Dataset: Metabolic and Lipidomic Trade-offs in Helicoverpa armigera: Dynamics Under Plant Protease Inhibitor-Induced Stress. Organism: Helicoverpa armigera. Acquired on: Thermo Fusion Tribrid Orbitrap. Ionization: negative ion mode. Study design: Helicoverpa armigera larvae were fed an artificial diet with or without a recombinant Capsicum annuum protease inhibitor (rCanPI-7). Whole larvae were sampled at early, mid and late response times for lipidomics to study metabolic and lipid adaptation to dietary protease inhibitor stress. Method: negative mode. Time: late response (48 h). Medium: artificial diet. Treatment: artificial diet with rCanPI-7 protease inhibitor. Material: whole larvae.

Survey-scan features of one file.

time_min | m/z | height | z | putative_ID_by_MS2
12.09 | 628.5544 | 3.9e5 | 1 | C37H74NO6-
12.09 | 830.5524 | 1.3e5 | 1 |
12.12 | 898.5815 | 1.3e6 | 1 | C46H86NNaO12P-
12.12 | 812.5455 | 3.2e5 | 1 |
12.12 | 423.4220 | 1.8e5 | 1 |
12.15 | 752.5619 | 1.8e6 | 1 |
12.15 | 652.5545 | 1.4e6 | 1 | C39H74NO6-
12.15 | 640.5543 | 3.5e5 | 1 | C38H74NO6-
12.18 | 610.5445 | 8.3e6 | 1 | C37H72NO5-
12.18 | 622.5432 | 1.8e5 | 1 | C38H72NO5-
12.18 | 715.5788 | 1.8e5 | 1 |
12.18 | 820.5511 | 1.3e5 | 1 |
12.21 | 770.5733 | 1.0e6 | 1 | PE 38:2, C43H82NO8P [M-H]-
12.21 | 778.6179 | 2.5e5 | 1 |
12.24 | 740.5623 | 1.1e6 | 1 |
12.24 | 600.5150 | 3.2e5 | 1 |
12.24 | 966.5690 | 2.1e5 | 1 |
12.24 | 842.6370 | 1.5e5 | 1 | C47H88NO11-
12.27 | 819.6255 | 1.0e6 | 1 |
12.27 | 1187.7472 | 1.4e5 | 1 |
12.27 | 808.5491 | 1.2e5 | 1 |
12.30 | 818.5942 | 5.4e5 | 1 |
12.33 | 612.5531 | 1.2e6 | 1 |
12.36 | 742.5770 | 4.8e5 | 1 |
12.36 | 758.5717 | 2.2e5 | 1 | PE 37:1, C42H82NO8P [M-H]-
12.36 | 887.6125 | 1.3e5 | 1 |
12.39 | 801.6143 | 1.2e6 | 1 | C43H85N2O6P [M+HCOO]-
12.39 | 789.6145 | 1.2e6 | 1 | SM 37:1;O2, C42H85N2O6P [M+HCOO]-
12.39 | 666.5692 | 8.3e5 | 1 | C40H76NO6-
12.39 | 609.5596 | 4.0e5 | 1 |
12.39 | 642.5694 | 2.1e5 | 1 | C38H76NO6-
12.39 | 869.6015 | 1.8e5 | 1 | C45H87N2NaO10P-
12.42 | 654.5691 | 1.5e6 | 1 | C39H76NO6-
12.42 | 796.5491 | 5.1e5 | 1 |
12.42 | 831.6207 | 5.1e5 | 1 |
12.42 | 864.5362 | 1.5e5 | 1 |
12.42 | 644.5405 | 1.3e5 | 1 |
12.45 | 636.5585 | 1.2e6 | 1 | C39H74NO5-
12.45 | 624.5585 | 1.0e6 | 1 | C38H74NO5-
12.48 | 730.5753 | 1.5e6 | 1 |
12.54 | 754.5782 | 9.6e6 | 1 | C43H82NO7P [M-H]-
12.54 | 822.5645 | 1.4e6 | 1 |
12.54 | 890.5512 | 3.6e5 | 1 |
12.54 | 844.6082 | 3.6e5 | 1 | PC 37:2, C45H86NO8P [M+HCOO]-
12.54 | 798.5634 | 1.7e5 | 1 |
12.54 | 958.5390 | 1.4e5 | 1 |
12.57 | 821.6373 | 2.2e5 | 1 |
12.57 | 814.5982 | 1.5e5 | - |
12.66 | 756.5898 | 4.5e6 | 1 | C43H83NO7P-
12.66 | 656.5847 | 6.3e5 | 1 | C39H78NO6-
12.66 | 626.5743 | 2.2e5 | 1 | C38H76NO5-
12.66 | 682.5901 | 1.3e5 | - |
12.68 | 670.5558 | 1.2e5 | 1 |
12.74 | 638.5740 | 1.9e6 | 1 |
12.74 | 680.5845 | 1.2e6 | 1 | C41H78NO6-
12.74 | 824.5801 | 6.3e5 | 1 |
12.74 | 668.5847 | 4.5e5 | 1 | C40H78NO6-
12.74 | 772.5871 | 3.3e5 | - |
12.74 | 833.6358 | 2.3e5 | 1 |
12.74 | 892.5670 | 1.8e5 | 1 |
12.74 | 628.5449 | 1.4e5 | 1 |
12.74 | 650.5739 | 1.2e5 | 1 |
12.77 | 832.6083 | 4.6e6 | 1 |
12.77 | 900.5954 | 8.4e5 | 1 |
12.77 | 845.6391 | 8.2e5 | 1 |
12.77 | 806.5928 | 3.1e5 | 1 |
12.77 | 969.5867 | 1.3e5 | - |
12.80 | 913.6271 | 1.4e5 | 1 |
12.86 | 803.6296 | 2.5e6 | 1 | C44H88N2O8P-
12.86 | 871.6164 | 4.7e5 | 1 | C45H89N2NaO10P-
12.86 | 816.6136 | 3.2e5 | 1 | C44H86NO7P [M+HCOO]-
12.86 | 968.5830 | 2.3e5 | - |
12.86 | 939.6041 | 1.8e5 | 1 |
12.89 | 640.5897 | 6.4e5 | 1 | C39H78NO5-
12.89 | 670.6003 | 2.4e5 | 1 | C40H80NO6-
12.89 | 815.6293 | 1.4e5 | 1 | SM 39:2;O2, C44H87N2O6P [M+HCOO]-
12.92 | 682.6000 | 6.8e5 | 1 | C41H80NO6-
12.92 | 726.6264 | 1.9e5 | 1 | C43H84NO7-
12.92 | 749.5893 | 1.5e5 | 1 |
12.92 | 637.5894 | 1.2e5 | 1 |
12.95 | 664.5892 | 2.9e5 | 1 | C41H78NO5-
12.95 | 652.5893 | 2.3e5 | 1 |
13.01 | 858.6233 | 9.4e5 | 1 | PC 38:2, C46H88NO8P [M+HCOO]-
13.04 | 758.6074 | 5.6e5 | 1 |
13.04 | 782.6074 | 2.8e5 | 1 |
13.04 | 926.6110 | 1.6e5 | 1 | C48H90NNaO12P-
13.04 | 826.5947 | 1.2e5 | 1 |
13.10 | 654.6049 | 1.6e5 | 1 | C40H80NO5-
13.10 | 806.6484 | 1.3e5 | 1 |
13.13 | 684.6153 | 3.3e5 | 1 | C41H82NO6-
13.13 | 495.4784 | 1.4e5 | 1 |
13.16 | 847.6547 | 3.0e5 | 1 |
13.19 | 666.6047 | 3.8e5 | 1 | C41H80NO5-
13.25 | 846.6231 | 1.1e5 | 1 |
13.29 | 817.6444 | 1.9e5 | 1 | SM 39:1;O2, C44H89N2O6P [M+HCOO]-
13.32 | 668.6203 | 2.5e5 | 1 | C41H82NO5-
13.38 | 829.6443 | 2.4e5 | 1 | SM 40:2;O2, C45H89N2O6P [M+HCOO]-
13.44 | 293.1758 | 5.2e5 | 1 | C17H25O4-
13.62 | 724.8727 | 1.3e5 | 1 |
13.65 | 520.9100 | 4.7e5 | - |
13.68 | 588.8976 | 3.6e5 | 1 |
13.68 | 656.8851 | 2.0e5 | 1 |
13.68 | 578.8688 | 1.9e5 | 1 |
13.68 | 646.8563 | 1.3e5 | - |
13.74 | 860.6386 | 2.3e5 | 1 | PC 38:1, C46H90NO8P [M+HCOO]-
13.74 | 831.6600 | 1.7e5 | 1 |
13.93 | 844.6435 | 1.2e5 | 1 |
14.20 | 452.9226 | 6.1e5 | 1 |
14.20 | 384.9352 | 5.6e5 | 1 |
14.20 | 442.8938 | 2.5e5 | - |
14.20 | 510.8812 | 2.3e5 | 1 |
14.20 | 374.9063 | 2.2e5 | - |
14.23 | 306.9190 | 1.9e5 | - |
14.26 | 316.9477 | 6.1e5 | 1 |
14.26 | 248.9604 | 3.4e5 | - |
16.15 | 432.8660 | 1.2e5 | - |
16.33 | 238.9321 | 1.4e5 | - |
16.42 | 500.8538 | 1.6e5 | 1 |
16.57 | 568.8415 | 1.8e5 | - |
16.57 | 636.8292 | 1.8e5 | - |
16.90 | 704.8169 | 1.6e5 | - |
16.93 | 442.8949 | 4.6e5 | 1 |
17.05 | 444.8919 | 1.5e5 | - |
17.08 | 772.8045 | 1.2e5 | - |
17.17 | 374.9073 | 3.4e5 | - |
17.17 | 306.9197 | 2.9e5 | - |
17.26 | 510.8826 | 5.1e5 | - |
17.44 | 376.9044 | 1.1e5 | - |
17.53 | 512.8794 | 1.7e5 | - |
